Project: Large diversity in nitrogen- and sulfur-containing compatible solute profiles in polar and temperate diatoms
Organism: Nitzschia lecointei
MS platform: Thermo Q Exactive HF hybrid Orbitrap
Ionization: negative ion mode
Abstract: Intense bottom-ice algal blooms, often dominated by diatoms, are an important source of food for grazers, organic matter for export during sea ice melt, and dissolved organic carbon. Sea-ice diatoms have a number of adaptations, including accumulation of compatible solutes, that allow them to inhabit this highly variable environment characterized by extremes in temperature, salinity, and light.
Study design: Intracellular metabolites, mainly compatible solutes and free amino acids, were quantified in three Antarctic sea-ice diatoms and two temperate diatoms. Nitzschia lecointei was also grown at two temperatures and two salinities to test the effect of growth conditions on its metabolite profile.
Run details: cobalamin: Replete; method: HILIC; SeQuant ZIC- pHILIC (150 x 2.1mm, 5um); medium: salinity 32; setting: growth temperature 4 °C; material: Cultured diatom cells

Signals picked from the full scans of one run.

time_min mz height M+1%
2.88 107.043 4.0e5 -
2.88 148.051 3.9e5 -
2.88 163.062 3.3e5 -
2.88 175.062 2.8e5 -
2.88 227.510 2.2e5 -
2.88 74.993 2.2e5 -
2.88 137.940 1.8e5 -
2.88 134.071 1.7e5 -
2.88 162.078 1.5e5 -
2.88 135.067 1.4e5 -
2.88 97.040 1.2e5 -
2.88 206.163 1.1e5 -
2.88 100.039 1.1e5 -
2.90 560.877 1.7e5 -
2.91 339.905 7.3e5 -
2.91 116.933 7.3e5 -
2.91 65.013 6.4e5 -
2.91 123.901 2.4e5 -
2.91 74.024 1.3e5 -
2.93 61.027 3.1e5 -
2.93 65.997 2.7e5 -
2.93 137.035 1.1e5 -
2.94 91.029 7.9e5 -
2.94 92.024 6.2e5 -
2.94 131.035 4.0e5 -
2.94 189.078 2.9e5 -
2.94 134.035 2.9e5 -
2.94 107.024 2.4e5 -
2.94 162.067 2.2e5 -
2.94 198.078 2.1e5 -
2.96 60.957 2.3e5 -
2.96 138.019 7.8e4 -
2.97 75.008 5.5e5 -
2.99 80.011 8.7e4 -
2.99 227.201 8.6e4 -
3.00 60.983 7.5e5 -
3.00 121.051 7.2e5 -
3.00 120.056 6.4e5 -
3.00 130.040 5.3e5 -
3.00 171.067 5.0e5 -
3.00 159.067 3.9e5 -
3.00 157.051 3.9e5 -
3.00 186.078 3.2e5 -
3.00 118.040 3.0e5 -
3.00 172.061 3.0e5 -
3.00 146.024 1.1e5 -
3.02 61.005 2.9e5 -
3.07 84.008 1.9e5 -
3.08 88.039 1.0e5 -
3.13 92.024 6.7e5 -
3.13 82.029 4.7e5 -
3.13 105.045 4.6e5 -
3.13 136.051 4.5e5 -
3.13 111.055 4.2e5 -
3.13 123.055 3.8e5 -
3.13 163.062 3.7e5 -
3.13 121.040 3.4e5 -
3.13 121.051 3.1e5 -
3.13 95.024 2.9e5 -
3.13 134.071 2.2e5 -
3.13 125.035 2.1e5 -
3.14 172.957 1.2e5 -
3.16 146.024 9.8e4 -
3.17 134.046 4.5e5 -
3.17 169.098 1.1e5 -
3.19 60.869 6.7e5 -
3.20 90.970 1.3e5 -
3.23 114.935 7.0e5 -
3.25 227.509 1.9e5 -
3.27 311.169 1.6e5 -
3.28 60.967 6.7e5 -
3.30 60.869 6.4e5 -
3.30 61.115 6.2e5 -
3.30 61.017 2.9e5 -
3.30 154.087 1.3e5 -
3.30 227.202 1.3e5 -
3.30 171.102 1.3e5 -
3.31 61.027 3.1e5 -
3.33 60.982 7.1e5 -
3.33 114.019 1.9e5 -
3.33 88.003 1.4e5 -
3.33 148.952 1.0e5 -
3.34 114.935 7.1e5 -
3.37 88.039 1.4e5 -
3.37 146.024 1.3e5 -
3.39 84.950 5.1e5 -
3.41 172.957 1.6e5 -
3.42 132.056 6.6e5 -
3.42 61.027 3.2e5 -
3.42 163.062 3.0e5 -
3.42 120.056 2.9e5 -
3.42 214.081 2.8e5 -
3.42 159.067 2.2e5 -
3.42 131.035 2.0e5 -
3.42 111.019 1.2e5 -
3.44 91.029 7.5e5 -
3.44 65.013 6.5e5 -
3.44 61.002 5.0e5 -
3.44 92.024 4.8e5 -
3.44 121.051 4.4e5 -
3.44 136.051 4.2e5 -
3.44 68.013 3.9e5 -
3.44 105.045 3.8e5 -
3.44 145.051 3.7e5 -
3.44 82.029 3.6e5 -
3.44 110.975 3.3e5 -
3.44 110.035 3.0e5 -
3.44 95.024 2.8e5 -
3.44 150.066 2.7e5 -
3.44 124.051 2.4e5 -
3.44 122.035 2.2e5 -
3.44 65.997 2.2e5 -
3.44 157.051 2.1e5 -
3.44 162.067 1.5e5 -
3.44 114.055 9.8e4 -
3.45 123.901 1.0e5 -
3.48 61.000 6.3e5 -
3.50 61.009 1.4e5 -
3.51 90.970 1.1e5 -
3.53 167.931 2.1e5 -
3.55 60.869 5.9e5 -
3.58 76.969 6.7e5 -
3.58 171.102 1.2e5 -
3.59 146.024 1.1e5 -
3.61 60.869 7.4e5 -
3.61 165.078 1.7e5 -
3.61 101.023 1.5e5 -
3.61 117.018 1.0e5 -
3.62 114.935 6.8e5 -
3.62 227.505 2.3e5 -
3.64 110.035 1.6e5 -
3.64 95.024 1.4e5 -
3.67 120.056 5.5e5 -
3.67 121.051 5.1e5 -
3.67 130.040 4.6e5 -
3.67 171.067 4.3e5 -
3.67 118.040 3.3e5 -
3.67 133.051 2.9e5 -
3.67 148.051 2.3e5 -
3.67 147.067 2.3e5 -
3.67 189.078 1.5e5 -
3.67 96.056 1.3e5 -
3.67 111.019 8.8e4 -
3.68 61.003 3.1e5 -
3.68 115.075 1.5e5 -
3.70 88.039 1.2e5 -
3.70 114.055 9.2e4 -
3.71 60.869 6.1e5 -
3.71 82.953 5.0e5 -
3.73 128.034 1.5e5 -
3.73 235.121 1.1e5 -
3.73 80.011 9.8e4 -
3.75 141.001 1.5e5 -
3.75 194.076 1.3e5 -
3.76 171.138 2.2e5 -
3.78 114.935 6.3e5 -
3.78 115.003 1.0e5 -
3.78 283.638 9.4e4 -
3.79 105.045 3.8e5 -
3.79 163.062 1.9e5 -
3.79 293.176 8.6e4 -
3.81 107.024 1.7e5 -
3.81 325.185 1.6e5 -
3.81 101.060 1.6e5 -
3.81 122.035 1.2e5 -
3.82 239.140 1.0e5 -
3.82 117.018 1.0e5 -
3.84 87.008 4.2e5 -
3.85 73.028 1.1e5 -
3.87 61.005 2.9e5 -
3.87 61.027 2.8e5 -
3.88 100.039 1.1e5 -
3.90 122.024 4.4e5 -
3.90 215.092 1.4e5 -
3.91 100.985 1.4e5 -
3.91 88.003 1.2e5 -
3.93 82.040 7.0e5 -
3.93 145.051 6.9e5 -
3.93 65.013 6.7e5 -
3.93 92.024 5.7e5 -
3.93 134.035 3.7e5 -
3.93 82.029 3.6e5 -
3.93 86.024 3.3e5 -
3.93 118.040 3.1e5 -
3.93 68.013 3.1e5 -
3.93 163.062 3.1e5 -
3.93 110.035 2.7e5 -
3.93 159.067 2.6e5 -
3.93 99.019 2.4e5 -
3.93 111.055 2.3e5 -
3.93 65.997 2.2e5 -
3.93 114.019 1.8e5 -
3.93 72.992 1.6e5 -
3.93 126.904 1.1e5 -
3.95 81.045 3.1e5 -
3.95 95.024 2.2e5 -
3.95 147.067 1.9e5 -
3.95 96.056 1.5e5 -
3.95 121.040 1.1e5 -
3.96 227.202 1.4e5 -
